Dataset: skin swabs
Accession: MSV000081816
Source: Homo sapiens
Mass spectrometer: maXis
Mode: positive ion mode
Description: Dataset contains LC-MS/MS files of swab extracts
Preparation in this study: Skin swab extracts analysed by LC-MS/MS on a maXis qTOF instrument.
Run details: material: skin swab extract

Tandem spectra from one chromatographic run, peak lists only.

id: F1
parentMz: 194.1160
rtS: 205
peak_list:
  153.0521: 19
  194.1178: 100

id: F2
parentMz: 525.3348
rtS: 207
peak_list:
  131.0731: 52
  133.0888: 100
  134.0887: 43
  177.1103: 86
  179.1270: 43
  301.0278: 52
  312.0752: 41
  320.1557: 55
  333.0641: 67
  386.0379: 46
  407.1486: 50
  443.2279: 45
  471.2365: 46
  473.2529: 56
  493.0881: 40
  500.1919: 41
  515.2584: 70
  517.3547: 55

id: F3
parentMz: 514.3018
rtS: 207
peak_list:
  89.0600: 66
  133.0871: 77
  134.0886: 26
  177.1143: 100
  221.1382: 36
  252.1623: 24
  276.1516: 29
  298.1683: 27
  483.7706: 35
  494.3138: 30
  502.8171: 46
  503.3124: 28
  505.2885: 97
  505.7936: 31
  506.2921: 25
  511.3152: 38
  512.1786: 40
  514.3031: 36

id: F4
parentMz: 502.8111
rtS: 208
peak_list:
  89.0582: 55
  103.0368: 86
  107.0702: 25
  117.0671: 29
  131.0708: 34
  133.0842: 100
  146.0921: 26
  177.1079: 66
  186.1195: 29
  221.1325: 54
  297.1867: 26
  303.1833: 27
  317.6994: 35
  323.1633: 27
  353.2200: 40
  397.2521: 35
  406.2483: 28
  485.2896: 26

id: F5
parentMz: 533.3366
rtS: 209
peak_list:
  89.0597: 17
  133.0859: 86
  175.1017: 16
  177.1113: 37
  193.0476: 100
  237.0746: 20
  333.0615: 12
  437.2914: 9
  439.2928: 12
  501.2275: 10
  515.3389: 28
  516.3588: 13
  519.2396: 42
  524.8279: 28
  525.3314: 18
  525.8221: 9
  527.3075: 24
  527.8000: 10

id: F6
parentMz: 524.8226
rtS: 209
peak_list:
  89.0603: 45
  90.0616: 12
  117.0949: 14
  133.0852: 100
  155.0945: 12
  177.1091: 54
  177.1441: 15
  199.1202: 13
  221.1365: 44
  235.1172: 15
  274.1778: 13
  427.7726: 13
  443.2253: 16
  474.2917: 11
  506.7218: 16
  513.2953: 14
  523.2764: 30
  524.8190: 30

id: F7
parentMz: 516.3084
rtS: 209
peak_list:
  87.0421: 14
  89.0624: 41
  133.0850: 100
  134.0872: 16
  147.1014: 20
  177.1106: 65
  193.0481: 31
  199.1228: 31
  221.1363: 21
  243.1553: 15
  258.1215: 9
  313.1473: 9
  333.0656: 9
  385.1487: 8
  494.8070: 10
  500.4347: 9
  510.8015: 9
  516.3035: 9

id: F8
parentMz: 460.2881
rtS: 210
peak_list:
  86.0942: 17
  119.0526: 34
  147.0522: 20
  163.0782: 16
  177.1106: 14
  189.0892: 15
  194.0441: 14
  207.1034: 19
  244.0783: 14
  251.1284: 13
  295.1618: 17
  396.7380: 19
  420.2254: 13
  425.2509: 100
  425.2971: 17
  426.2549: 25
  427.2578: 19
  460.2940: 75

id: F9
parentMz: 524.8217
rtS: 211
peak_list:
  103.0374: 42
  104.0407: 10
  120.0829: 10
  133.0862: 100
  134.0919: 11
  139.0724: 11
  175.0987: 13
  177.1109: 47
  191.0913: 20
  199.1263: 15
  228.1190: 15
  243.0319: 13
  309.1852: 10
  337.2093: 11
  391.1700: 12
  462.2769: 12
  510.8977: 11
  516.3047: 11

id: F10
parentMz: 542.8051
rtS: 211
peak_list:
  103.0396: 41
  117.0932: 27
  133.0855: 56
  134.0879: 32
  175.0916: 25
  177.1109: 45
  215.0510: 21
  221.1341: 42
  238.1798: 24
  309.1996: 21
  331.2175: 21
  358.1894: 23
  394.1903: 20
  509.3128: 23
  509.9982: 21
  534.2914: 28
  541.2291: 100
  542.8072: 28

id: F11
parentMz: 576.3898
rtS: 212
peak_list:
  89.0597: 20
  90.0620: 14
  110.0678: 15
  133.0849: 100
  161.1155: 19
  175.0922: 14
  177.1116: 32
  191.1282: 19
  193.0490: 47
  243.1167: 13
  337.6732: 14
  353.7285: 15
  488.9516: 17
  559.3706: 24
  563.2653: 17
  568.8527: 17
  569.3468: 21
  569.8525: 18

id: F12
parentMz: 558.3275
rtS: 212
peak_list:
  89.0592: 90
  131.0701: 11
  133.0854: 100
  177.1102: 75
  177.1539: 12
  184.0862: 13
  221.1376: 14
  232.1303: 14
  235.1205: 11
  243.1541: 11
  254.1401: 12
  276.1507: 19
  546.8367: 21
  547.3301: 14
  549.3129: 23
  555.8458: 16
  556.3547: 12
  558.3317: 18

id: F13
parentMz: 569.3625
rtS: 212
peak_list:
  89.0593: 51
  133.0855: 100
  161.1111: 10
  177.1086: 41
  178.1173: 14
  221.1377: 35
  236.0954: 9
  243.1514: 18
  247.0996: 9
  265.1608: 11
  317.7028: 12
  341.1158: 9
  397.2398: 17
  494.9250: 9
  566.2827: 12
  567.2911: 11
  567.7893: 13
  569.3560: 35

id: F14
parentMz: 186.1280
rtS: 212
peak_list:
  97.0623: 6
  99.0584: 7
  115.9389: 16
  117.9774: 12
  121.0936: 12
  127.0965: 21
  139.1128: 14
  140.9725: 9
  143.9612: 13
  145.1008: 48
  145.1248: 10
  163.1134: 25
  164.1160: 16
  168.1043: 17
  172.8979: 3
  186.1286: 100

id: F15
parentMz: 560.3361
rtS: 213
peak_list:
  89.0621: 85
  102.0652: 15
  103.0393: 15
  133.0836: 55
  135.1067: 14
  155.0995: 14
  175.0980: 36
  177.1133: 100
  193.0498: 37
  199.1203: 31
  205.1421: 20
  221.1344: 35
  237.0731: 16
  243.1519: 17
  371.2309: 19
  553.8376: 19
  557.3228: 16
  560.3411: 19

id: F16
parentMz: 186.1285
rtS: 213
peak_list:
  83.0534: 23
  127.0875: 28
  132.9814: 32
  145.1018: 51
  145.1647: 22
  163.1113: 100
  164.1148: 25
  169.1062: 29

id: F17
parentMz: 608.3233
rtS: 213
peak_list:
  196.0840: 17
  228.1268: 14
  232.1047: 17
  233.0631: 13
  247.0881: 15
  284.1380: 15
  387.2066: 15
  397.2575: 18
  408.2282: 18
  485.3311: 16
  563.2735: 17
  592.2781: 15
  605.3028: 15
  605.4022: 21
  605.8938: 14
  606.4117: 25
  606.4979: 16
  608.3176: 100

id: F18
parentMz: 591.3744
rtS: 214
peak_list:
  133.0844: 59
  177.1120: 100
  221.1404: 47
  230.1537: 21
  310.2014: 17
  319.0629: 16
  333.0552: 20
  379.2115: 17
  395.0133: 20
  404.9892: 15
  455.0944: 22
  520.2825: 17
  572.2605: 23
  582.3566: 21
  582.8741: 17
  589.3077: 35
  589.8033: 47
  591.3762: 55

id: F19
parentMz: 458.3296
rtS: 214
peak_list:
  101.0620: 22
  103.0725: 20
  117.0928: 18
  147.0981: 17
  148.1009: 26
  157.0875: 15
  161.1145: 23
  177.1165: 20
  205.1399: 54
  223.1460: 15
  247.1506: 15
  269.9887: 24
  308.2103: 21
  359.1779: 15
  441.2991: 90
  442.3090: 50
  443.2996: 29
  458.3297: 100

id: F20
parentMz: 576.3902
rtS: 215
peak_list:
  89.0626: 88
  103.0392: 92
  113.0586: 31
  133.0873: 100
  134.0882: 32
  164.0718: 29
  177.1110: 56
  200.0990: 40
  221.1458: 29
  265.1649: 29
  296.1832: 40
  297.1642: 40
  361.1442: 35
  483.7660: 36
  498.3507: 29
  524.5170: 37
  539.2897: 31
  574.3718: 55

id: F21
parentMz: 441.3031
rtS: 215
peak_list:
  101.0562: 33
  103.0736: 53
  117.0898: 47
  133.1095: 40
  147.1035: 49
  191.1256: 38
  223.1181: 40
  228.8672: 31
  284.0270: 29
  324.2394: 38
  329.1808: 27
  338.0173: 28
  347.1360: 42
  369.6743: 37
  383.2026: 51
  390.2365: 29
  425.1896: 38
  441.3020: 100

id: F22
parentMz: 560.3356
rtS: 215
peak_list:
  117.0907: 40
  118.0885: 44
  133.0854: 100
  177.1083: 45
  179.1072: 34
  200.0964: 27
  221.1389: 29
  223.1044: 30
  236.0775: 41
  237.0858: 28
  249.1695: 35
  294.1960: 31
  352.9752: 35
  373.1952: 49
  376.2307: 34
  391.2076: 30
  500.9802: 34
  558.3852: 28

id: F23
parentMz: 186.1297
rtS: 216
peak_list:
  127.0956: 34
  145.1062: 28
  145.9280: 15
  163.1153: 62
  164.1137: 16
  169.1191: 19
  186.1309: 100

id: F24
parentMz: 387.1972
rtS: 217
peak_list:
  109.1001: 16
  123.0859: 18
  124.0821: 21
  177.1163: 20
  199.0972: 19
  201.1335: 18
  209.0733: 20
  209.1344: 18
  215.1074: 18
  236.1378: 20
  239.1648: 16
  265.1620: 20
  305.1741: 25
  307.1855: 18
  351.0593: 22
  351.2108: 14
  371.1786: 14
  387.2000: 100

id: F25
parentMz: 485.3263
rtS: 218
peak_list:
  87.0810: 35
  101.0557: 29
  103.0718: 41
  115.0873: 33
  147.0950: 40
  162.1166: 39
  192.9392: 29
  205.1444: 100
  221.1430: 60
  250.1759: 29
  293.1953: 28
  299.1177: 38
  307.2149: 29
  308.2154: 31
  404.1460: 32
  441.2961: 44
  452.1150: 38
  485.3303: 39

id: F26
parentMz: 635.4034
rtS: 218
peak_list:
  89.0568: 58
  131.0704: 29
  133.0846: 100
  171.0578: 30
  177.1135: 84
  193.0494: 48
  199.1276: 35
  205.1107: 30
  221.1349: 56
  309.1923: 61
  349.1732: 31
  397.2400: 48
  435.2156: 31
  543.6258: 31
  621.2911: 34
  626.8772: 34
  633.3206: 61
  635.4041: 35

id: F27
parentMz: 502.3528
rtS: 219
peak_list:
  89.0586: 22
  103.0766: 36
  115.0739: 26
  119.0867: 13
  249.1653: 24
  287.0697: 12
  293.1963: 15
  307.2097: 20
  330.2976: 13
  425.2621: 13
  427.2882: 15
  431.7442: 12
  485.3337: 97
  499.2407: 29
  499.3571: 14
  500.2532: 31
  500.3442: 22
  502.3571: 100

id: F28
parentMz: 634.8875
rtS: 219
peak_list:
  87.0410: 26
  89.0560: 28
  89.0948: 36
  115.0427: 39
  133.0842: 87
  147.0619: 90
  193.0528: 24
  208.1376: 32
  215.1385: 37
  219.1165: 25
  221.1439: 100
  237.0730: 65
  466.2722: 27
  497.9053: 27
  613.8967: 32
  632.3609: 60
  633.3193: 59
  634.8926: 43

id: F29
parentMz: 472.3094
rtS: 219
peak_list:
  87.0459: 66
  88.0446: 34
  103.0357: 28
  112.0764: 28
  165.0782: 29
  177.1112: 24
  178.1246: 35
  263.2001: 28
  305.1557: 35
  316.8883: 30
  379.2281: 31
  383.1147: 27
  400.1599: 47
  402.1003: 26
  446.1979: 27
  455.2744: 30
  456.2829: 40
  472.3128: 100

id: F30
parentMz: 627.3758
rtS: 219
peak_list:
  89.0603: 35
  103.0395: 41
  117.0928: 31
  133.0851: 100
  161.1227: 48
  177.1104: 66
  193.0445: 51
  254.1463: 35
  272.9330: 40
  295.1693: 55
  337.2097: 32
  369.1610: 46
  370.1550: 34
  456.2503: 35
  590.3724: 38
  618.3124: 37
  625.3680: 41
  627.3834: 47

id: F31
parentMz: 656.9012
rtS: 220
peak_list:
  89.0585: 44
  133.0629: 30
  133.0846: 97
  175.0973: 37
  177.1115: 61
  208.1339: 32
  221.1381: 100
  237.1399: 31
  276.1732: 34
  293.3481: 26
  295.7020: 30
  383.7500: 27
  437.9927: 27
  521.1426: 26
  621.3583: 28
  626.3459: 27
  652.8649: 35
  655.3544: 60

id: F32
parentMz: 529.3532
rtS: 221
peak_list:
  101.0587: 58
  103.0760: 100
  133.0835: 37
  137.0918: 41
  147.1021: 73
  212.1106: 40
  267.1772: 41
  274.1349: 35
  303.1942: 52
  322.2191: 52
  455.0705: 56
  467.2424: 40
  509.2844: 39
  510.1853: 47
  510.3878: 66
  526.3315: 54
  526.3985: 100
  529.3599: 37

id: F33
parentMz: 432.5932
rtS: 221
peak_list:
  89.0576: 100
  133.0852: 48
  161.0887: 34
  177.1115: 57
  190.1186: 34
  199.1289: 38
  212.9769: 33
  228.1211: 97
  229.1341: 37
  243.1525: 38
  289.1832: 30
  293.2086: 35
  309.1983: 33
  380.0197: 32
  385.1729: 37
  388.2282: 34
  413.1888: 29
  414.2090: 30

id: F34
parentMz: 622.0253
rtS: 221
peak_list:
  91.0571: 3
  267.9474: 2
  269.9377: 6
  330.9987: 2
  373.9583: 2
  374.9465: 2
  393.9652: 3
  415.9737: 3
  455.0856: 2
  457.0235: 2
  476.0005: 5
  477.9856: 4
  540.0101: 4
  559.3201: 2
  588.7348: 3
  620.3002: 2
  620.4055: 12
  622.0272: 100

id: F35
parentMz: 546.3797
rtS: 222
peak_list:
  89.0597: 16
  101.0616: 11
  103.0744: 9
  147.1072: 9
  161.1163: 8
  162.1103: 11
  191.1230: 9
  222.1614: 10
  228.1216: 12
  395.2650: 15
  424.2310: 10
  482.4890: 10
  499.3120: 14
  512.1909: 9
  512.2584: 9
  529.3602: 29
  544.3723: 27
  546.3780: 100

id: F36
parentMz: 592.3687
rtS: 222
peak_list:
  119.0513: 31
  133.0846: 16
  147.0394: 12
  177.1094: 13
  228.1193: 24
  234.1248: 13
  237.1711: 10
  251.1327: 21
  287.1735: 14
  322.1784: 10
  366.2230: 18
  515.2908: 11
  557.3390: 35
  558.3129: 10
  574.3884: 16
  580.6415: 11
  590.4009: 49
  592.3734: 100

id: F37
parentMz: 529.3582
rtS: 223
peak_list:
  103.0787: 44
  109.0644: 46
  133.0872: 35
  143.1030: 34
  147.1057: 50
  165.1384: 35
  190.1151: 46
  191.1236: 100
  205.1435: 44
  214.0745: 35
  219.9604: 35
  260.7970: 36
  277.2040: 38
  279.1024: 39
  312.9835: 34
  328.8161: 43
  421.2365: 35
  529.3613: 56

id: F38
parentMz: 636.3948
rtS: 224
peak_list:
  119.0561: 10
  133.0737: 10
  148.0523: 9
  207.1066: 15
  219.1623: 9
  233.1219: 11
  296.1606: 9
  331.1690: 10
  379.2598: 10
  381.2241: 9
  451.2043: 12
  490.5719: 9
  497.0834: 9
  525.0607: 9
  601.3654: 40
  602.3586: 19
  634.4385: 36
  636.3959: 100

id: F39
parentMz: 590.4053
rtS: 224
peak_list:
  101.0600: 11
  103.0730: 13
  119.0841: 6
  149.1069: 7
  177.1114: 6
  185.1238: 7
  191.1279: 8
  209.0896: 8
  219.1603: 6
  249.1662: 9
  273.1778: 7
  350.1984: 6
  351.2467: 6
  495.0725: 9
  573.3283: 6
  573.3788: 23
  574.3783: 9
  590.4108: 100

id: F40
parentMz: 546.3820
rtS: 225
peak_list:
  87.0428: 23
  89.0593: 20
  101.0579: 26
  103.0725: 20
  133.0839: 16
  133.0989: 16
  175.0992: 18
  177.1094: 17
  209.1010: 18
  221.0851: 16
  223.1428: 15
  249.1645: 18
  259.0688: 18
  421.3120: 16
  503.2593: 17
  529.3654: 33
  544.3596: 18
  546.3842: 100

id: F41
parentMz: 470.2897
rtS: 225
peak_list:
  87.0428: 40
  89.0617: 75
  101.0584: 36
  102.0696: 54
  117.0928: 38
  133.0843: 47
  177.1107: 64
  193.0474: 40
  195.1225: 33
  199.1181: 35
  215.1222: 69
  239.1177: 39
  318.8441: 34
  323.8585: 47
  433.2196: 32
  435.2465: 73
  453.2669: 100
  470.2925: 41

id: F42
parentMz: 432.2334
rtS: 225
peak_list:
  122.0236: 41
  130.0903: 32
  139.1093: 25
  165.0685: 25
  172.0903: 31
  173.1181: 51
  179.1091: 32
  223.1270: 41
  228.1181: 100
  229.0768: 23
  301.1750: 23
  305.2118: 25
  311.2239: 23
  351.1285: 29
  367.2396: 28
  372.1907: 31
  416.2461: 35
  417.2620: 25

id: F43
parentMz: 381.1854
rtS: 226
peak_list:
  133.1081: 10
  173.0957: 16
  191.1059: 100
  192.1172: 9
  193.0872: 9
  215.0999: 9
  219.0992: 10
  237.1122: 10
  261.1125: 15
  271.1719: 16
  289.2010: 9
  299.1716: 15
  317.1775: 11
  318.1814: 9
  335.1891: 17
  340.1476: 9
  345.1751: 27
  379.1841: 11

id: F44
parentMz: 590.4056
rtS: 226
peak_list:
  89.0619: 7
  103.0751: 11
  115.0716: 7
  133.0831: 15
  157.0845: 10
  217.0645: 8
  221.1370: 8
  228.0897: 7
  238.0462: 8
  297.1873: 9
  365.1429: 7
  387.1901: 7
  421.3479: 10
  554.9994: 10
  556.8069: 9
  573.3815: 24
  588.3976: 12
  590.4099: 100

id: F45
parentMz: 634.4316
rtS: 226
peak_list:
  103.0747: 14
  133.0887: 19
  177.0939: 10
  250.2083: 9
  259.1510: 9
  263.1421: 11
  293.2023: 15
  299.0923: 9
  381.2449: 14
  395.1738: 12
  419.0054: 9
  528.0847: 9
  530.3221: 10
  559.3688: 12
  599.4034: 11
  616.3707: 9
  617.4012: 17
  634.4314: 100

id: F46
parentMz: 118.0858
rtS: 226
peak_list:
  118.0852: 100
  118.1116: 1

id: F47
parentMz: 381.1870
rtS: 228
peak_list:
  87.0409: 29
  157.0987: 31
  175.1085: 31
  177.1194: 35
  185.0937: 28
  191.1042: 100
  209.1193: 35
  220.8990: 31
  225.1609: 32
  233.1201: 47
  234.1323: 31
  259.1678: 71
  285.1612: 53
  295.1194: 40
  341.3303: 28
  347.1751: 42
  363.0943: 38
  367.2103: 28

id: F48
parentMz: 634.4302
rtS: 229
peak_list:
  89.0598: 18
  147.1013: 13
  219.0271: 11
  219.1270: 14
  228.1135: 12
  253.0130: 12
  266.0953: 18
  341.9771: 12
  344.1479: 14
  413.1679: 11
  431.1635: 12
  612.8664: 14
  617.4150: 37
  618.4039: 11
  621.3551: 17
  630.0684: 20
  632.4286: 24
  634.4380: 100

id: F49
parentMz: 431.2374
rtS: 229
peak_list:
  89.0622: 12
  98.9839: 11
  139.1121: 16
  139.1291: 16
  155.1075: 15
  193.0238: 12
  193.0501: 100
  207.0425: 14
  228.1236: 34
  229.0198: 13
  237.0773: 32
  253.1932: 13
  285.1382: 12
  333.1645: 13
  394.6864: 15
  411.2030: 12
  425.2177: 26
  429.2891: 12

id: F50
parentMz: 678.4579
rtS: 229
peak_list:
  101.0595: 11
  133.1085: 12
  143.0813: 16
  147.1060: 11
  177.1132: 23
  212.0397: 10
  337.1154: 13
  391.2297: 12
  395.2533: 14
  395.2805: 16
  423.2524: 14
  451.0107: 10
  455.9644: 13
  462.1556: 12
  510.2022: 10
  533.0428: 10
  663.3654: 13
  678.4662: 100

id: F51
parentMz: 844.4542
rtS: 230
peak_list:
  134.0879: 26
  226.1264: 39
  237.0761: 42
  277.0604: 26
  279.0831: 32
  325.1241: 28
  342.2047: 29
  356.1507: 27
  369.1458: 31
  379.1667: 29
  389.1808: 26
  393.1666: 30
  461.2614: 27
  483.2355: 32
  577.8242: 28
  803.3500: 89
  842.3480: 32
  844.4509: 100

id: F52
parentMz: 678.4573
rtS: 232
peak_list:
  178.1165: 27
  235.1509: 22
  265.1779: 21
  271.1326: 22
  307.2212: 27
  373.1199: 20
  385.7169: 25
  391.1743: 20
  471.3016: 19
  477.1054: 21
  504.1357: 21
  564.2520: 26
  616.4010: 21
  643.1415: 22
  661.4519: 20
  675.3859: 26
  676.4449: 46
  678.4619: 100

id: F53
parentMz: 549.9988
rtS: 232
peak_list:
  89.0584: 80
  102.0660: 15
  103.0364: 15
  131.0690: 15
  133.0865: 100
  134.0894: 18
  144.0786: 18
  155.0993: 19
  159.1004: 21
  177.1094: 88
  179.1189: 21
  199.1337: 32
  221.1331: 27
  239.1324: 14
  261.1248: 16
  438.9598: 15
  485.2974: 26
  526.9994: 18

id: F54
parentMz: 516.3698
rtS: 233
peak_list:
  101.0595: 20
  103.0765: 28
  117.0935: 12
  121.0365: 10
  133.0852: 10
  223.1513: 10
  297.0716: 11
  299.1234: 11
  311.1508: 15
  321.2266: 13
  365.2521: 17
  423.3011: 13
  440.1896: 16
  468.3197: 10
  499.3481: 96
  500.3377: 15
  514.3391: 15
  516.3689: 100

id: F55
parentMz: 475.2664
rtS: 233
peak_list:
  147.0979: 36
  151.0253: 19
  174.1137: 17
  191.1087: 22
  193.0489: 100
  193.0763: 20
  229.1156: 24
  237.0756: 82
  239.0842: 18
  304.1523: 18
  334.1185: 18
  352.9535: 21
  385.0873: 18
  409.1519: 20
  455.3055: 28
  458.7411: 22
  467.2759: 34
  473.6865: 25

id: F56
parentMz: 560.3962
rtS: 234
peak_list:
  89.0602: 29
  103.0803: 8
  121.1049: 12
  133.0860: 7
  146.0947: 8
  149.0549: 8
  161.1120: 11
  175.1017: 8
  177.1161: 9
  219.1583: 12
  227.1133: 11
  243.1483: 8
  322.1872: 12
  543.3779: 49
  544.3751: 14
  544.4399: 9
  545.4014: 8
  560.3954: 100

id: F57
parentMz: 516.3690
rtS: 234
peak_list:
  87.0485: 16
  89.0630: 16
  101.0568: 15
  103.0735: 19
  133.0863: 17
  166.0828: 12
  171.1172: 13
  268.1580: 13
  352.6764: 16
  382.2011: 12
  423.2874: 14
  437.2263: 14
  456.1613: 13
  499.3477: 37
  501.9779: 17
  513.2996: 16
  514.3435: 23
  516.3744: 100

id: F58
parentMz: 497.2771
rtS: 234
peak_list:
  89.0571: 26
  101.0591: 24
  149.0236: 24
  193.0481: 100
  194.0488: 23
  205.1439: 17
  210.1082: 17
  219.1622: 17
  237.0743: 59
  238.0791: 14
  301.1597: 14
  369.1431: 15
  377.7498: 16
  397.2366: 18
  414.7248: 13
  427.2059: 14
  488.7646: 16
  489.2655: 24

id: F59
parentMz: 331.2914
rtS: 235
peak_list:
  133.0842: 18
  135.0823: 29
  161.0934: 19
  183.1138: 16
  196.0648: 27
  211.1465: 20
  212.1954: 100
  213.2028: 22
  217.1188: 27
  249.1815: 15
  253.1451: 16
  276.1280: 16
  285.1833: 23
  293.1834: 18
  313.1315: 22
  315.1594: 15
  315.1983: 46
  331.2945: 48

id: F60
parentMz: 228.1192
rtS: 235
peak_list:
  165.1270: 17
  228.1176: 100

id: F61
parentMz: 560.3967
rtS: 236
peak_list:
  89.0593: 16
  101.0589: 12
  103.0740: 12
  147.0977: 18
  228.1249: 13
  249.1421: 16
  249.1716: 40
  256.9336: 14
  277.1320: 14
  307.2063: 20
  353.2147: 16
  391.2023: 15
  490.7409: 14
  543.3787: 37
  557.2441: 14
  558.3254: 17
  558.3982: 15
  560.3945: 100

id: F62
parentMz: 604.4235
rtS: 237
peak_list:
  101.0583: 13
  103.0392: 16
  103.0719: 8
  131.1011: 12
  133.0841: 10
  147.0982: 8
  161.1183: 10
  177.1119: 9
  347.0872: 6
  365.3204: 7
  400.1388: 6
  413.2764: 7
  418.1365: 7
  486.2721: 7
  505.2893: 7
  587.3917: 14
  602.4095: 19
  604.4282: 100

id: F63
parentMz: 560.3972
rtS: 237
peak_list:
  103.0787: 22
  128.0715: 25
  147.1004: 61
  161.1448: 21
  166.0937: 19
  225.1288: 20
  228.1220: 33
  229.1257: 27
  244.9957: 19
  437.0591: 19
  453.7485: 19
  475.2997: 24
  499.3642: 21
  531.8161: 20
  543.3765: 45
  544.3713: 20
  558.3771: 33
  560.3919: 100

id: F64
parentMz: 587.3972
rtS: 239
peak_list:
  89.0580: 100
  103.0730: 22
  129.0958: 22
  133.0843: 77
  141.0917: 26
  177.1127: 40
  206.1438: 26
  247.1600: 25
  279.0875: 31
  306.1322: 23
  314.1439: 27
  431.2335: 34
  432.0408: 21
  436.9750: 22
  511.3414: 24
  543.2987: 21
  558.8113: 24
  587.4021: 28

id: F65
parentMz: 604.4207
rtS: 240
peak_list:
  89.0582: 19
  133.0855: 46
  161.1137: 16
  195.1225: 14
  226.1730: 18
  271.1656: 18
  349.2035: 14
  353.2061: 15
  369.2595: 21
  410.2743: 15
  427.6750: 17
  453.1892: 19
  521.5272: 17
  587.3860: 19
  588.2917: 15
  601.8047: 17
  602.3942: 29
  604.4274: 100

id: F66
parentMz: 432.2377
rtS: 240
peak_list:
  99.0817: 13
  155.1082: 14
  173.1232: 16
  178.1097: 10
  196.1321: 11
  228.1197: 100
  232.1262: 10
  255.1213: 13
  261.0976: 11
  293.2062: 32
  295.1436: 15
  295.2330: 11
  303.1397: 13
  311.2202: 48
  312.2245: 22
  373.1931: 15
  389.8464: 13
  414.2196: 15

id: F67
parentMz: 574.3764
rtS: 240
peak_list:
  169.1002: 20
  193.0507: 100
  193.0889: 19
  204.0651: 23
  205.1130: 21
  221.1363: 20
  228.1226: 22
  240.1146: 26
  328.1638: 26
  369.7151: 24
  371.1856: 24
  391.2042: 22
  400.7199: 21
  415.2110: 24
  505.5299: 23
  567.3627: 20
  572.3582: 27
  574.3799: 87

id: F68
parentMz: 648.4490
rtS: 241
peak_list:
  87.0792: 12
  89.0754: 9
  133.0883: 20
  145.0474: 13
  147.1021: 18
  155.0943: 10
  175.0957: 9
  213.0362: 10
  247.1461: 10
  293.2047: 13
  306.1630: 9
  424.2185: 12
  424.2987: 9
  496.9966: 9
  646.0919: 10
  646.4080: 12
  646.4572: 14
  648.4449: 100

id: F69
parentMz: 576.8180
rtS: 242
peak_list:
  96.0524: 37
  149.0304: 33
  193.0513: 100
  225.0773: 60
  295.2049: 41
  324.1998: 45
  367.0898: 34
  373.2008: 45
  403.0076: 37
  407.2263: 43
  422.2225: 35
  443.1292: 36
  469.2646: 33
  501.1115: 34
  557.3430: 51
  559.1462: 36
  574.3752: 70
  575.2872: 46

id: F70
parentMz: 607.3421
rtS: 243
peak_list:
  89.0576: 19
  133.0870: 56
  178.1172: 21
  193.0451: 67
  196.0843: 20
  202.1155: 20
  234.0763: 21
  237.0768: 100
  244.1973: 20
  283.9989: 19
  325.1419: 26
  350.1632: 22
  372.6865: 23
  413.1802: 19
  507.6646: 21
  509.6775: 22
  560.5508: 23
  598.8445: 22

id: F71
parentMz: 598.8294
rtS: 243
peak_list:
  89.0620: 34
  133.0825: 29
  155.0948: 25
  177.1086: 32
  193.0522: 79
  221.1362: 36
  228.1248: 20
  237.0754: 100
  265.1590: 32
  265.1831: 21
  283.1721: 22
  288.1873: 23
  293.0986: 24
  475.2198: 23
  530.1165: 26
  562.2747: 22
  596.1256: 22
  596.3689: 49

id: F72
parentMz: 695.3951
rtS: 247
peak_list:
  178.1166: 22
  193.0491: 100
  194.0529: 29
  237.0768: 48
  281.1006: 32
  325.1221: 39
  325.6953: 23
  367.2186: 23
  369.1099: 22
  372.6742: 25
  405.7502: 21
  438.7113: 23
  460.2246: 24
  599.8246: 28
  609.3406: 32
  618.1396: 24
  628.5609: 28
  687.3961: 33

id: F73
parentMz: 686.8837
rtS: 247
peak_list:
  113.0604: 15
  133.0858: 39
  193.0521: 100
  221.1362: 37
  237.0790: 34
  238.0903: 21
  289.1554: 21
  300.0764: 17
  353.2297: 24
  369.1765: 14
  371.1808: 19
  428.2747: 16
  499.0797: 18
  550.1736: 15
  551.0273: 15
  683.9542: 16
  684.4749: 27
  685.3539: 19

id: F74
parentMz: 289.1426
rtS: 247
peak_list:
  113.0578: 6
  121.0977: 13
  147.0783: 11
  161.0576: 40
  165.0686: 13
  172.9602: 15
  174.0978: 6
  187.1438: 7
  197.1346: 10
  219.0517: 13
  225.1239: 8
  234.1285: 13
  240.9981: 16
  241.1887: 12
  252.1988: 15
  270.2083: 9
  273.1849: 7
  289.1389: 100
